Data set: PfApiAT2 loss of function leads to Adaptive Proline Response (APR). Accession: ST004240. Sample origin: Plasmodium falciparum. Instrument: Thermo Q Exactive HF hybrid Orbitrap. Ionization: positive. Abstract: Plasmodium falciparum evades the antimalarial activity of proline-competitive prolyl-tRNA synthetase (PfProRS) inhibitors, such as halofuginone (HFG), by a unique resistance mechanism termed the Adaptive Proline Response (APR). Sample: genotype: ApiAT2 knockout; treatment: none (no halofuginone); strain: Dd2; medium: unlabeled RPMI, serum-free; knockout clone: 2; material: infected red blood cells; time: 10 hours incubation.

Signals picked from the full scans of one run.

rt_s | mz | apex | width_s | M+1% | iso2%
660 | 74.096 | 3.1e6 | 4 | - | -
661 | 72.081 | 3.5e6 | 2 | - | -
662 | 158.027 | 6.9e6 | 3 | - | -
662 | 146.165 | 1.7e8 | 3 | - | -
662 | 246.181 | 3.4e6 | 5 | 13 | -
663 | 112.112 | 3.0e6 | 1 | - | -
663 | 72.081 | 3.9e6 | 2 | - | -
664 | 112.112 | 2.9e6 | 3 | - | -
664 | 74.096 | 3.2e6 | 4 | - | -
665 | 158.027 | 6.7e6 | 3 | - | -
667 | 74.096 | 3.1e6 | 4 | - | -
667 | 112.112 | 2.8e6 | 2 | - | -
669 | 147.168 | 8.4e6 | 1 | - | -
671 | 146.165 | 1.3e8 | 21 | - | -
671 | 129.139 | 1.1e7 | 23 | - | -
671 | 74.096 | 2.9e6 | 3 | - | -
671 | 72.081 | 2.9e6 | 1 | - | -
671 | 112.112 | 2.6e6 | 4 | - | -
673 | 242.641 | 1.1e7 | 6 | - | -
673 | 158.027 | 7.2e6 | 19 | - | -
673 | 72.081 | 2.7e6 | 6 | - | -
674 | 243.143 | 2.6e6 | 6 | 4 | -
675 | 112.112 | 2.4e6 | 5 | - | -
676 | 74.096 | 2.7e6 | 4 | - | -
677 | 72.081 | 2.4e6 | 1 | - | -
678 | 184.073 | 2.3e8 | 16 | - | -
678 | 367.139 | 5.2e6 | 9 | - | -
678 | 74.096 | 2.6e6 | 7 | - | -
679 | 185.076 | 1.2e7 | 15 | - | -
681 | 206.055 | 1.4e7 | 14 | 5 | -
681 | 112.112 | 2.6e6 | 3 | - | -
682 | 72.081 | 2.3e6 | 3 | - | -
684 | 104.107 | 3.0e6 | 3 | 6 | -
685 | 72.081 | 2.3e6 | 2 | - | -
687 | 112.112 | 2.2e6 | 4 | - | -
687 | 74.096 | 2.8e6 | 5 | - | -
688 | 189.159 | 6.0e7 | 6 | 10 | -
689 | 158.027 | 6.6e6 | 3 | - | -
696 | 129.139 | 7.8e6 | 73 | - | -
697 | 147.168 | 6.5e6 | 7 | - | -
698 | 74.096 | 2.9e6 | 8 | - | -
700 | 158.027 | 7.1e6 | 17 | - | -
700 | 74.096 | 2.9e6 | 1 | - | -
701 | 74.096 | 2.7e6 | 4 | - | -
701 | 179.128 | 3.0e7 | 6 | 18 | -
702 | 357.249 | 1.3e7 | 5 | 18 | 2
702 | 147.168 | 5.5e6 | 2 | 1 | -
708 | 74.096 | 2.9e6 | 7 | - | -
709 | 146.165 | 7.1e7 | 5 | 8 | -
709 | 158.027 | 6.9e6 | 6 | - | -
713 | 146.165 | 7.1e7 | 2 | - | -
714 | 146.165 | 7.3e7 | 5 | 7 | -
717 | 147.168 | 5.2e6 | 4 | - | -
717 | 74.096 | 3.2e6 | 27 | - | -
717 | 185.128 | 7.7e6 | 7 | 19 | -
717 | 369.249 | 3.3e6 | 7 | 19 | -
719 | 147.168 | 5.2e6 | 7 | - | -
720 | 158.027 | 7.2e6 | 16 | - | -
722 | 146.165 | 7.1e7 | 8 | - | -
732 | 146.165 | 6.5e7 | 15 | 8 | -
737 | 74.096 | 3.0e6 | 2 | - | -
740 | 147.168 | 4.8e6 | 8 | - | -
745 | 146.165 | 5.7e7 | 11 | - | -
746 | 74.096 | 3.1e6 | 2 | - | -
747 | 74.096 | 3.2e6 | 20 | - | -
748 | 158.027 | 7.1e6 | 7 | - | -
750 | 147.168 | 4.2e6 | 3 | - | -
757 | 146.165 | 5.5e7 | 2 | 8 | -
758 | 147.168 | 4.0e6 | 1 | - | -
760 | 147.168 | 3.7e6 | 1 | - | -
760 | 158.027 | 7.4e6 | 6 | - | -
761 | 147.168 | 4.0e6 | 1 | - | -
762 | 147.168 | 4.2e6 | 3 | - | -
764 | 146.165 | 5.4e7 | 4 | - | -
765 | 158.027 | 7.4e6 | 4 | - | -
765 | 147.168 | 3.8e6 | 3 | - | -
766 | 147.168 | 3.3e6 | 1 | - | -
769 | 147.168 | 3.2e6 | 1 | - | -
772 | 158.027 | 7.0e6 | 12 | - | -
776 | 74.096 | 2.9e6 | 11 | - | -
778 | 146.165 | 5.4e7 | 12 | 8 | -
780 | 146.165 | 4.4e7 | 1 | - | -
780 | 158.027 | 6.7e6 | 1 | - | -
783 | 158.027 | 6.9e6 | 8 | - | -
784 | 146.165 | 5.2e7 | 16 | 7 | -
784 | 129.139 | 5.1e6 | 16 | - | -
788 | 74.096 | 3.3e6 | 21 | - | -
791 | 215.093 | 5.9e6 | 493 | - | -
792 | 147.168 | 3.4e6 | 6 | - | -
799 | 146.165 | 4.3e7 | 5 | - | -
801 | 158.027 | 7.0e6 | 13 | - | -
802 | 158.027 | 7.6e6 | 6 | - | -
806 | 74.096 | 3.1e6 | 6 | - | -
806 | 186.221 | 1.1e8 | 327 | 13 | -
806 | 146.165 | 4.6e7 | 4 | 7 | -
806 | 129.139 | 4.5e6 | 11 | - | -
806 | 198.185 | 2.6e6 | 375 | - | -
810 | 158.027 | 7.2e6 | 13 | - | -
811 | 74.096 | 3.2e6 | 19 | - | -
813 | 146.165 | 4.2e7 | 8 | - | -
813 | 216.085 | 2.5e6 | 454 | - | -
816 | 146.165 | 4.4e7 | 4 | - | -
816 | 202.216 | 3.0e6 | 326 | - | -
818 | 214.089 | 5.7e7 | 493 | - | -
820 | 146.165 | 3.6e7 | 1 | - | -
822 | 158.027 | 7.1e6 | 4 | - | -
823 | 146.165 | 3.8e7 | 4 | 8 | -
826 | 158.027 | 7.0e6 | 2 | - | -
843 | 757.399 | 2.4e6 | 11 | 26 | -
843 | 796.945 | 2.4e6 | 7 | - | -
845 | 757.299 | 2.8e6 | 10 | - | -
845 | 797.104 | 3.5e6 | 11 | - | -
845 | 757.349 | 3.0e6 | 9 | - | -
845 | 796.998 | 2.9e6 | 12 | - | -
845 | 757.199 | 2.7e6 | 7 | - | -
845 | 721.285 | 2.5e6 | 12 | - | -
846 | 797.209 | 2.7e6 | 6 | 28 | -
848 | 797.157 | 2.8e6 | 14 | 13 | -
848 | 797.051 | 3.2e6 | 8 | - | -
848 | 757.248 | 3.0e6 | 11 | - | -
855 | 158.027 | 5.0e6 | 1 | - | -
904 | 74.096 | 2.4e6 | 40 | - | -
913 | 158.027 | 7.0e6 | 80 | - | -
917 | 146.165 | 1.5e7 | 36 | - | -
927 | 74.096 | 2.5e6 | 6 | - | -
932 | 74.096 | 2.6e6 | 5 | - | -
935 | 186.221 | 9.8e7 | 89 | 13 | -
936 | 146.165 | 1.8e7 | 21 | - | -
936 | 130.159 | 8.1e6 | 83 | - | -
938 | 158.027 | 6.5e6 | 2 | - | -
939 | 146.165 | 1.7e7 | 22 | - | -
947 | 158.027 | 7.2e6 | 22 | - | -
